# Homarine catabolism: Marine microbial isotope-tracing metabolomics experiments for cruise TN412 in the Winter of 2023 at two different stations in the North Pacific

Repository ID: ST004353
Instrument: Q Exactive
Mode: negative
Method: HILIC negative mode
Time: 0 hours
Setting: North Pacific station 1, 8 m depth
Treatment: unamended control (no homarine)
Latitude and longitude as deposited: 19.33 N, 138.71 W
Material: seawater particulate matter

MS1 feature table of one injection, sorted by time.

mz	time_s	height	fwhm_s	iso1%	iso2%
143.107	1151	1.2e5	103	-	-
167.927	1151	1.0e5	13	-	-
278.872	1151	5.1e4	8	-	-
196.922	1152	8.1e4	15	38	-
61.027	1155	6.5e4	14	-	-
61.001	1156	1.3e5	6	-	-
61.017	1157	1.7e5	10	-	-
61.018	1159	1.2e5	10	-	-
214.081	1161	1.1e5	40	-	-
117.928	1161	8.6e4	48	-	-
61.987	1162	5.7e5	15	-	-
61.005	1165	4.7e4	5	-	-
163.062	1167	5.6e4	9	-	-
256.923	1167	5.4e4	15	-	-
61.017	1168	1.8e5	8	-	-
230.967	1169	4.6e4	46	-	-
87.044	1170	2.2e5	63	-	-
310.898	1171	6.0e4	32	-	-
61.987	1172	5.4e5	6	-	-
140.965	1172	1.1e5	156	-	-
256.424	1173	4.5e4	70	-	-
61.987	1175	5.4e5	18	-	-
91.021	1175	1.6e5	293	-	-
107.035	1176	1.7e5	19	-	-
120.056	1176	6.2e4	6	-	-
122.035	1176	5.8e4	6	-	-
118.040	1177	4.8e4	7	-	-
311.897	1179	8.0e4	81	-	-
220.945	1180	7.3e4	94	-	-
94.979	1182	5.0e5	226	-	-
76.990	1182	4.0e5	54	-	-
61.002	1182	1.4e5	9	-	-
61.027	1182	5.3e4	22	-	-
254.924	1182	4.5e4	38	-	-
214.081	1184	9.1e4	19	-	-
61.017	1185	1.2e5	6	-	-
143.107	1190	1.0e5	56	-	-
178.915	1191	7.3e4	11	-	-
61.987	1191	4.8e5	4	-	-
312.897	1191	5.5e4	41	-	-
61.027	1192	6.3e4	8	-	-
132.056	1193	3.4e5	8	-	-
122.035	1193	2.1e5	5	-	-
118.040	1193	1.5e5	5	-	-
108.019	1193	1.0e5	5	-	-
111.019	1193	6.0e4	4	-	-
94.992	1194	1.7e5	111	-	-
84.027	1194	5.0e4	7	-	-
300.924	1194	4.8e4	59	-	-
318.858	1194	4.5e4	16	-	-
61.017	1196	2.5e5	11	-	-
116.927	1197	4.7e5	5	-	-
125.035	1200	1.0e5	7	-	-
119.024	1200	9.1e4	13	-	-
160.051	1200	8.6e4	13	-	-
116.024	1200	7.8e4	18	-	-
173.083	1200	7.1e4	13	-	-
135.055	1200	6.8e4	21	-	-
164.046	1200	5.8e4	16	-	-
76.987	1200	5.8e4	17	-	-
121.051	1201	2.9e5	13	-	-
171.067	1201	1.8e5	11	-	-
61.017	1201	1.6e5	12	-	-
61.002	1201	1.6e5	5	-	-
140.965	1201	9.9e4	29	-	-
150.030	1201	5.8e4	21	-	-
203.093	1201	4.9e4	9	-	-
164.082	1201	4.7e4	11	-	-
256.947	1202	8.4e4	78	-	-
311.399	1202	6.1e4	7	-	-
214.081	1203	1.1e5	48	-	-
68.013	1206	5.2e5	10	-	-
92.024	1206	4.1e5	8	-	-
145.051	1206	3.7e5	7	-	-
82.029	1206	3.6e5	7	-	-
148.051	1206	3.4e5	11	-	-
81.045	1206	2.2e5	11	-	-
66.009	1206	2.2e5	7	-	-
65.997	1206	1.9e5	7	-	-
86.024	1206	1.8e5	13	-	-
113.035	1206	9.5e4	7	-	-
152.046	1206	9.1e4	7	-	-
161.046	1206	8.7e4	16	-	-
114.019	1206	8.7e4	19	-	-
255.923	1206	7.9e4	12	-	-
140.046	1206	7.6e4	12	-	-
117.020	1206	6.1e4	13	-	-
76.003	1206	5.3e4	14	-	-
210.078	1206	5.0e4	15	-	-
179.057	1206	5.0e4	15	-	-
184.062	1206	4.6e4	16	-	-
132.056	1206	5.6e5	10	9	-
65.013	1206	4.8e5	8	-	-
122.035	1206	3.4e5	7	-	-
136.051	1206	3.4e5	7	-	-
105.045	1206	3.1e5	7	-	-
120.056	1206	2.7e5	7	-	-
134.035	1206	2.7e5	7	-	-
131.035	1206	2.6e5	7	-	-
130.040	1206	2.5e5	7	-	-
163.062	1206	2.4e5	12	-	-
150.066	1206	2.1e5	7	-	-
133.051	1206	2.1e5	7	-	-
107.024	1206	2.1e5	7	-	-
123.055	1206	2.1e5	8	-	-
90.009	1206	2.0e5	6	-	-
118.040	1206	1.9e5	7	-	-
159.067	1206	1.8e5	11	-	-
110.035	1206	1.8e5	12	-	-
124.051	1206	1.8e5	11	-	-
157.051	1206	1.7e5	7	-	-
162.067	1206	1.5e5	7	-	-
121.040	1206	1.5e5	7	-	-
98.024	1206	1.5e5	19	-	-
93.008	1206	1.4e5	11	-	-
175.062	1206	1.4e5	13	-	-
111.055	1206	1.4e5	11	-	-
147.067	1206	1.4e5	13	-	-
149.046	1206	1.2e5	7	-	-
186.078	1206	9.7e4	11	-	-
96.056	1206	9.6e4	7	-	-
187.062	1206	9.5e4	7	-	-
177.078	1206	9.3e4	7	-	-
172.062	1206	8.7e4	8	-	-
202.073	1206	8.6e4	5	-	-
67.029	1206	8.5e4	19	-	-
144.056	1206	8.2e4	14	-	-
146.072	1206	7.7e4	18	-	-
133.040	1206	7.7e4	7	-	-
198.078	1206	7.2e4	7	-	-
123.019	1206	7.2e4	18	-	-
108.056	1206	7.1e4	12	-	-
134.071	1206	7.1e4	12	-	-
79.029	1206	6.9e4	5	-	-
127.050	1206	6.7e4	13	-	-
190.073	1206	6.6e4	12	-	-
165.078	1206	6.5e4	18	-	-
201.078	1206	6.0e4	9	-	-
135.030	1206	5.7e4	12	-	-
205.073	1206	5.6e4	10	-	-
104.024	1206	5.6e4	6	-	-
139.050	1206	5.5e4	14	-	-
160.062	1206	5.3e4	7	-	-
216.089	1206	5.2e4	19	-	-
188.057	1206	5.0e4	10	-	-
94.004	1206	5.0e4	10	-	-
178.062	1206	4.8e4	23	-	-
110.024	1206	4.6e4	8	-	-
108.019	1207	1.5e5	7	-	-
138.066	1207	1.0e5	7	-	-
99.019	1207	1.0e5	12	-	-
111.019	1207	9.3e4	8	-	-
189.078	1207	8.7e4	19	-	-
89.013	1207	8.3e4	19	-	-
146.035	1207	8.2e4	13	-	-
173.046	1207	6.6e4	7	-	-
166.062	1207	6.6e4	20	-	-
174.067	1207	6.6e4	7	-	-
120.019	1207	6.5e4	9	-	-
119.060	1207	5.6e4	16	-	-
100.039	1207	5.2e4	15	-	-
151.062	1207	4.7e4	14	-	-
82.040	1208	2.5e5	8	-	-
95.024	1208	2.2e5	8	-	-
97.040	1208	1.4e5	7	-	-
125.035	1208	1.1e5	7	-	-
69.008	1208	1.0e5	10	-	-
137.035	1208	9.6e4	8	-	-
94.029	1208	9.2e4	7	-	-
96.008	1208	7.1e4	17	-	-
98.035	1208	6.5e4	8	-	-
151.051	1208	6.2e4	14	-	-
138.030	1208	6.1e4	13	-	-
110.043	1208	5.4e4	8	-	-
193.073	1208	4.6e4	16	-	-
84.019	1209	5.7e4	7	-	-
253.924	1210	5.2e4	54	-	-
158.963	1212	5.3e4	20	-	-
61.987	1217	5.2e5	7	-	-
61.002	1221	1.6e5	6	-	-
312.897	1221	4.7e4	10	-	-
221.943	1221	4.7e4	20	-	-
214.081	1222	8.8e4	17	-	-
193.973	1223	5.8e4	38	-	-
230.955	1223	4.4e4	16	-	-
261.913	1227	4.5e4	8	-	-
61.027	1230	6.5e4	35	-	-
90.009	1231	5.3e5	3	-	-
138.030	1231	1.7e5	4	-	-
206.952	1231	1.2e5	168	-	-
141.001	1231	7.0e4	136	-	-
163.051	1231	5.7e4	6	-	-
92.026	1231	5.5e4	6	-	-
61.036	1232	8.5e4	8	-	-
92.013	1232	8.0e4	38	-	-
201.089	1232	4.9e4	6	-	-
196.062	1233	1.3e5	12	-	-
184.007	1233	5.3e4	6	-	-
89.023	1233	5.3e4	12	-	-
141.020	1233	5.0e4	36	-	-
